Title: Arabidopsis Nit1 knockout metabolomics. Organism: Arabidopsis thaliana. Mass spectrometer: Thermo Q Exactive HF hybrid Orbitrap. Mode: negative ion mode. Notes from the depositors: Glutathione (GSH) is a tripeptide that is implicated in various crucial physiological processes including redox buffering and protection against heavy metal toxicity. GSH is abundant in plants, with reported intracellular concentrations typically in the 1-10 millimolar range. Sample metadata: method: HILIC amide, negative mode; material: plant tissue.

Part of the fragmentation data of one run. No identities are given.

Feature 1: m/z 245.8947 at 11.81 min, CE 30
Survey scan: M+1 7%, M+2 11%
61.9870 : 1.00
89.8898 : 0.01
117.8630 : 0.01
123.1132 : 0.01
171.9022 : 0.01
182.9542 : 0.01
199.9014 : 0.36
245.8946 : 0.45

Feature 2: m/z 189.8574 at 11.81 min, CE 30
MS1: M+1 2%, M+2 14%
61.9870 : 0.15
101.9504 : 0.02
143.8642 : 1.00
161.8749 : 0.49
189.8575 : 0.15

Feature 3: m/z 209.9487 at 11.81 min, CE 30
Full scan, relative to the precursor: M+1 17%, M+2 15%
61.9870 : 1.00
96.0327 : 0.01
127.8689 : 0.02
209.9488 : 0.68

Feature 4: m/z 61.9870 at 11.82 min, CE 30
61.9870 : 1.00

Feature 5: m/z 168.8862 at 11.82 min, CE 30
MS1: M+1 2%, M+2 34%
61.9870 : 0.09
122.8931 : 1.00

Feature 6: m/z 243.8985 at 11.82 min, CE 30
61.9870 : 1.00
103.9190 : 0.10
105.9240 : 0.04
149.9124 : 0.04
151.9165 : 0.07
195.9057 : 0.03
197.9061 : 0.43
213.9165 : 0.03
215.9203 : 0.11
243.8993 : 0.37

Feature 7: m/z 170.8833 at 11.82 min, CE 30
61.9870 : 0.09
124.8901 : 1.00

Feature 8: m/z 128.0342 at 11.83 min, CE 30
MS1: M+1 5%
50.0361 : 0.03
65.5844 : 0.02
72.4175 : 0.02
103.7639 : 0.03
128.0342 : 1.00

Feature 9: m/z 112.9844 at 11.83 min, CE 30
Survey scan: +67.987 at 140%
63.3282 : 0.88
68.9942 : 1.00

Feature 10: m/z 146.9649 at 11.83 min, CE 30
61.9870 : 1.00
87.9242 : 0.01
102.9475 : 0.03

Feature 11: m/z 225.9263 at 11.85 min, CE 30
61.9870 : 1.00
225.9264 : 0.60

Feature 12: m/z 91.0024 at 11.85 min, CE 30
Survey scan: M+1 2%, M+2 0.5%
54.6923 : 1.00
58.8020 : 0.98

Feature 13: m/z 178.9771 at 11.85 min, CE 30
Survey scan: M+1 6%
59.0125 : 0.02
71.0127 : 0.01
89.0225 : 0.02
90.9969 : 0.29
102.9317 : 0.01
104.9040 : 0.01
104.9270 : 0.18
134.9869 : 1.00
150.9532 : 0.05
158.9505 : 0.02
178.9769 : 0.28

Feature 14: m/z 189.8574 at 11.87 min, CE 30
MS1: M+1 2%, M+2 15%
61.9870 : 0.16
101.9504 : 0.01
143.8641 : 1.00
161.8749 : 0.49
189.8574 : 0.14

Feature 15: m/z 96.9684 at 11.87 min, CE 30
78.9578 : 1.00
96.9685 : 0.15

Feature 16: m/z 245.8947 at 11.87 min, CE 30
61.9870 : 1.00
63.9911 : 0.01
199.9012 : 0.39
226.1563 : 0.01
245.8948 : 0.40

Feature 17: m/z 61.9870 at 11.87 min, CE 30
61.9870 : 1.00

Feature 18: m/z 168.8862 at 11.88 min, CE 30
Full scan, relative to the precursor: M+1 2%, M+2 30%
61.9870 : 0.09
122.8930 : 1.00
122.9145 : 0.01

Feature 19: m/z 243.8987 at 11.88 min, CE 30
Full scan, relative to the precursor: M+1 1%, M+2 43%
61.9870 : 1.00
103.9191 : 0.09
105.9165 : 0.01
105.9233 : 0.03
149.9124 : 0.06
151.9154 : 0.06
195.9052 : 0.02
197.9064 : 0.46
213.9167 : 0.02
215.9202 : 0.13
243.8994 : 0.46

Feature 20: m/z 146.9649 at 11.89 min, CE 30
61.9870 : 1.00
102.9475 : 0.02

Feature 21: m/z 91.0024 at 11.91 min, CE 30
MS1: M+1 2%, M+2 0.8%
54.8799 : 1.00
61.0599 : 0.85

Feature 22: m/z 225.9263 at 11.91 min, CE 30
61.9870 : 1.00
225.9264 : 0.58

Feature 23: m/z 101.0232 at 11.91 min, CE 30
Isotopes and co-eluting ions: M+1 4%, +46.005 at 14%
52.9072 : 0.11
59.0127 : 0.62
73.0283 : 1.00
101.0234 : 0.48

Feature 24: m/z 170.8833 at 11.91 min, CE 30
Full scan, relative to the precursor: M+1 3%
61.9871 : 0.10
122.8934 : 0.02
124.8901 : 1.00

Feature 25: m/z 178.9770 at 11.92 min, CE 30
59.0123 : 0.02
61.9266 : 0.02
89.0234 : 0.02
90.9969 : 0.29
102.9316 : 0.01
104.9269 : 0.20
134.9869 : 1.00
150.9531 : 0.07
158.9502 : 0.02
178.9768 : 0.25

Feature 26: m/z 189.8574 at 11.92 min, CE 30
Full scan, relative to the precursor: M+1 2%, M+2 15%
61.9870 : 0.17
143.8642 : 1.00
161.8749 : 0.48
189.8575 : 0.15

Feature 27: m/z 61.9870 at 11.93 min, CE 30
61.9870 : 1.00

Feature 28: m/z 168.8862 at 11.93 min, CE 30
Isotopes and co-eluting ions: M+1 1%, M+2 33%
61.9870 : 0.10
122.8930 : 1.00

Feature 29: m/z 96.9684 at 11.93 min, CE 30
78.8581 : 0.01
78.9578 : 1.00
96.9684 : 0.14

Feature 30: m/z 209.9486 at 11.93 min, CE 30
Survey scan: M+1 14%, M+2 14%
54.9469 : 0.01
61.9870 : 1.00
68.0777 : 0.01
209.9487 : 0.74

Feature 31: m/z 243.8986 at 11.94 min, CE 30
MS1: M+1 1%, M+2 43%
61.9870 : 1.00
103.9190 : 0.09
105.9240 : 0.03
149.9118 : 0.04
151.9160 : 0.05
197.9061 : 0.44
213.9167 : 0.03
215.9200 : 0.09
243.8994 : 0.38

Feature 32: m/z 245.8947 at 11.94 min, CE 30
61.9870 : 1.00
153.9082 : 0.01
199.9011 : 0.34
245.8950 : 0.39

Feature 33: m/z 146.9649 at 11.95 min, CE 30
61.9870 : 1.00
102.9476 : 0.02

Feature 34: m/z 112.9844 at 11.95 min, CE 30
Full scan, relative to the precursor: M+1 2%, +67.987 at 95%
50.9947 : 0.73
68.9944 : 1.00
82.8961 : 0.70
88.9541 : 0.74

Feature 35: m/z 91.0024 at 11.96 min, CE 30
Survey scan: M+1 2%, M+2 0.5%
57.1729 : 0.97
74.5891 : 1.00

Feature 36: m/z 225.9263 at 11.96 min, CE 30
61.9870 : 1.00
225.9264 : 0.64

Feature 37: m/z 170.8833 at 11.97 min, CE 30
61.9870 : 0.11
122.8930 : 0.01
124.8901 : 1.00

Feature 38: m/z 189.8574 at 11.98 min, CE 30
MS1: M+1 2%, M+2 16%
61.9870 : 0.16
143.8642 : 1.00
161.8749 : 0.50
189.8576 : 0.14

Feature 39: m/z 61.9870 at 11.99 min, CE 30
61.9870 : 1.00

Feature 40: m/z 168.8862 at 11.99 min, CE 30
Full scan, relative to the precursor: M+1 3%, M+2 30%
61.9870 : 0.09
122.8711 : 0.01
122.8930 : 1.00

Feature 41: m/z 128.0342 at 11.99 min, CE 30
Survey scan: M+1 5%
54.7597 : 0.02
128.0341 : 1.00

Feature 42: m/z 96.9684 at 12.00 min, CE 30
56.0204 : 0.01
78.9578 : 1.00
79.9561 : 0.01
96.9685 : 0.15

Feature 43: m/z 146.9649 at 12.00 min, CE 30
61.9870 : 1.00
102.9474 : 0.01

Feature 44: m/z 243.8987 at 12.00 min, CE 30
61.9870 : 1.00
103.9190 : 0.09
105.9168 : 0.02
105.9232 : 0.03
149.9117 : 0.04
151.9160 : 0.06
195.9050 : 0.02
197.9061 : 0.43
213.9164 : 0.02
215.9195 : 0.10
243.8992 : 0.37

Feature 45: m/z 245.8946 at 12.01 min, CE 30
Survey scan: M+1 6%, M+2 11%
61.9870 : 1.00
89.0025 : 0.01
97.0737 : 0.01
138.0733 : 0.01
160.9388 : 0.01
182.9539 : 0.02
199.9010 : 0.35
245.8947 : 0.41

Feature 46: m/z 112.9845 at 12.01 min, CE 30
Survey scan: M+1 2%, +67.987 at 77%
55.9138 : 0.63
68.9947 : 1.00
77.8952 : 0.75

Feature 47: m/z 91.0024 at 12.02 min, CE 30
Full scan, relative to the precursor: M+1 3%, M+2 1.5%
50.8090 : 1.00
81.2970 : 0.99

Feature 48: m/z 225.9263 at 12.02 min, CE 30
61.9870 : 1.00
225.9264 : 0.62

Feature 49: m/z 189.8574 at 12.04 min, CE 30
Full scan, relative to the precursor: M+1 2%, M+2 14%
61.9870 : 0.15
143.8642 : 1.00
161.8749 : 0.47
189.8575 : 0.14

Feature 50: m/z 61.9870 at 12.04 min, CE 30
61.9870 : 1.00

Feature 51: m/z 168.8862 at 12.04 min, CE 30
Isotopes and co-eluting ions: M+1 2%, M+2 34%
61.9870 : 0.09
122.8931 : 1.00
122.9151 : 0.01

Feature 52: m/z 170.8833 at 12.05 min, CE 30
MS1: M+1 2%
61.9870 : 0.09
124.8900 : 1.00

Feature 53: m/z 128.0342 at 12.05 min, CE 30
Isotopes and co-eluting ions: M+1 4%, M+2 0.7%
89.3187 : 0.03
128.0342 : 1.00

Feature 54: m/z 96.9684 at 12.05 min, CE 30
76.9298 : 0.01
78.9578 : 1.00
96.9684 : 0.16

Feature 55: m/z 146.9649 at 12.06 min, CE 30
61.9870 : 1.00

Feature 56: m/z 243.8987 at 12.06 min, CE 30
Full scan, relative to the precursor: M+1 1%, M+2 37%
61.9870 : 1.00
103.9190 : 0.07
105.9238 : 0.03
149.9122 : 0.03
151.9147 : 0.06
195.9057 : 0.01
197.9061 : 0.47
213.9168 : 0.03
215.9200 : 0.09
243.8992 : 0.37

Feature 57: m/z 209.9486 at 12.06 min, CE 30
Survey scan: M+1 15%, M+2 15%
61.9870 : 1.00
100.8890 : 0.01
129.8669 : 0.01
209.9487 : 0.71

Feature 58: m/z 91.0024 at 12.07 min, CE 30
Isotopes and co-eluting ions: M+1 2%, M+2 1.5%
57.2105 : 1.00
63.1323 : 0.88

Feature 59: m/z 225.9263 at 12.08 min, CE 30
61.9870 : 1.00
225.9263 : 0.56

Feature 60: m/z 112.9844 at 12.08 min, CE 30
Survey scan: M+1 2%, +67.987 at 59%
59.4963 : 0.69
68.9944 : 1.00
